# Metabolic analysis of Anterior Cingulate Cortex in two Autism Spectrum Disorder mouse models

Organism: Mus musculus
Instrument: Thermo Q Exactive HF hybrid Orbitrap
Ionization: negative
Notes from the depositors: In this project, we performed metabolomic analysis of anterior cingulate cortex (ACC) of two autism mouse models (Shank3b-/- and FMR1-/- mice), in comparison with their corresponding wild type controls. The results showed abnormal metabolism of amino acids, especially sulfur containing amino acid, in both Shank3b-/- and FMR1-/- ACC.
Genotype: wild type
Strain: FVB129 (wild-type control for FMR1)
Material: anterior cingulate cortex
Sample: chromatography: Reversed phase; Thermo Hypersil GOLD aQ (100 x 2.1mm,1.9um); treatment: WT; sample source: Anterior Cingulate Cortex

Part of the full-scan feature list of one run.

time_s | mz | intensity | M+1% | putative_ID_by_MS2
895 | 253.809 | 1.8e6 | - |
895 | 256.669 | 1.8e6 | - |
895 | 316.255 | 1.8e6 | - |
895 | 309.242 | 1.5e6 | - |
895 | 533.456 | 5.3e6 | 40 | C32H62NaO4-
895 | 361.258 | 5.2e6 | 23 |
895 | 824.634 | 1.3e6 | 53 |
896 | 543.463 | 3.5e6 | 38 |
896 | 804.649 | 2.2e6 | 47 |
896 | 256.662 | 2.0e6 | - |
896 | 255.221 | 3.4e7 | 17 |
897 | 393.231 | 2.2e6 | - |
898 | 395.229 | 2.9e7 | 26 | C18H35O9-
898 | 389.292 | 6.5e6 | 23 |
899 | 355.265 | 5.2e6 | 26 |
899 | 489.278 | 1.2e6 | - |
900 | 280.265 | 6.1e6 | - |
900 | 429.196 | 2.6e6 | - |
900 | 455.192 | 1.6e6 | - |
901 | 617.465 | 6.6e6 | 56 |
901 | 218.031 | 6.4e6 | - |
901 | 381.174 | 6.2e6 | 29 |
901 | 219.028 | 5.2e6 | - |
901 | 262.039 | 3.3e6 | - |
901 | 462.300 | 3.1e6 | 27 | C23H46NO6P [M-H]-
901 | 217.035 | 2.9e6 | - |
901 | 221.023 | 2.3e6 | - |
901 | 220.027 | 2.3e6 | - |
901 | 263.035 | 2.2e6 | - |
901 | 261.042 | 2.1e6 | - |
902 | 363.252 | 4.3e6 | 26 |
902 | 415.265 | 3.0e6 | 19 |
902 | 414.269 | 2.5e6 | - |
903 | 281.248 | 2.2e9 | 20 |
903 | 563.505 | 1.2e7 | 39 |
903 | 585.487 | 5.1e6 | 37 | C36H66NaO4-
903 | 343.267 | 3.8e6 | 20 |
903 | 729.385 | 2.1e6 | 37 |
903 | 386.277 | 2.0e6 | - |
903 | 279.610 | 1.8e6 | - |
903 | 335.257 | 1.6e6 | - |
903 | 907.639 | 1.3e6 | 66 |
903 | 282.676 | 1.2e6 | - |
903 | 279.832 | 1.2e6 | - |
903 | 458.210 | 1.2e6 | 48 |
903 | 365.237 | 5.1e6 | 23 | C18H37O5S-
903 | 603.449 | 1.5e6 | 42 |
903 | 282.900 | 1.4e6 | - |
903 | 457.212 | 1.4e6 | - |
904 | 387.273 | 3.8e6 | 23 |
904 | 829.662 | 2.4e6 | 58 |
904 | 471.210 | 1.3e6 | 35 |
904 | 282.684 | 2.2e6 | - |
904 | 279.824 | 2.2e6 | - |
904 | 569.479 | 1.5e6 | 40 |
905 | 331.265 | 2.2e8 | 24 |
906 | 599.321 | 1.9e7 | 32 |
906 | 437.290 | 1.4e6 | - |
907 | 640.348 | 7.3e6 | 34 |
907 | 748.530 | 5.1e6 | 46 | C43H76NO7P [M-H]-
907 | 415.308 | 1.4e6 | 24 |
907 | 608.322 | 1.3e6 | 23 |
908 | 696.375 | 1.5e6 | 35 |
909 | 596.358 | 1.6e6 | 31 |
910 | 524.300 | 1.3e7 | 27 |
910 | 580.327 | 1.4e6 | 32 |
911 | 269.249 | 2.4e7 | 17 |
911 | 480.311 | 1.7e7 | 26 |
912 | 409.264 | 3.7e6 | 23 |
912 | 698.427 | 1.5e6 | 47 |
912 | 712.443 | 1.4e6 | 34 |
912 | 307.265 | 3.5e7 | 22 |
912 | 834.531 | 1.8e7 | 52 | PS 40:6, C46H78NO10P [M-H]-
912 | 160.936 | 3.5e6 | - |
912 | 343.141 | 2.4e6 | 24 |
912 | 347.243 | 1.4e6 | 17 |
912 | 444.244 | 1.2e6 | - |
914 | 243.215 | 2.4e6 | 14 |
914 | 453.290 | 2.1e6 | 24 | C22H45O7S-
915 | 885.552 | 1.0e7 | 54 | PI 38:4, C47H83O13P [M-H]-
916 | 357.281 | 1.8e6 | 27 |
917 | 342.248 | 1.3e6 | 20 |
918 | 582.379 | 1.5e7 | 34 | LPC 18:0, C26H54NO7P [M+CH3COO]-
918 | 295.265 | 7.5e6 | 19 |
918 | 437.268 | 1.5e6 | 24 |
923 | 464.316 | 1.8e6 | 20 | C23H47NO6P-
923 | 399.312 | 1.3e6 | 26 |
923 | 265.254 | 1.2e6 | 21 |
924 | 333.281 | 3.6e6 | 22 |
924 | 443.248 | 1.8e6 | - |
924 | 624.559 | 1.2e6 | 44 |
925 | 790.541 | 3.0e7 | 50 | C45H78NO8P [M-H]-
925 | 283.279 | 4.0e6 | 25 |
926 | 365.268 | 2.2e6 | 21 |
926 | 388.293 | 2.1e6 | - |
927 | 283.264 | 7.8e8 | 20 |
927 | 389.289 | 3.8e6 | 23 |
927 | 567.537 | 2.9e6 | 33 |
927 | 831.678 | 2.9e6 | 73 |
927 | 345.282 | 2.8e6 | 21 |
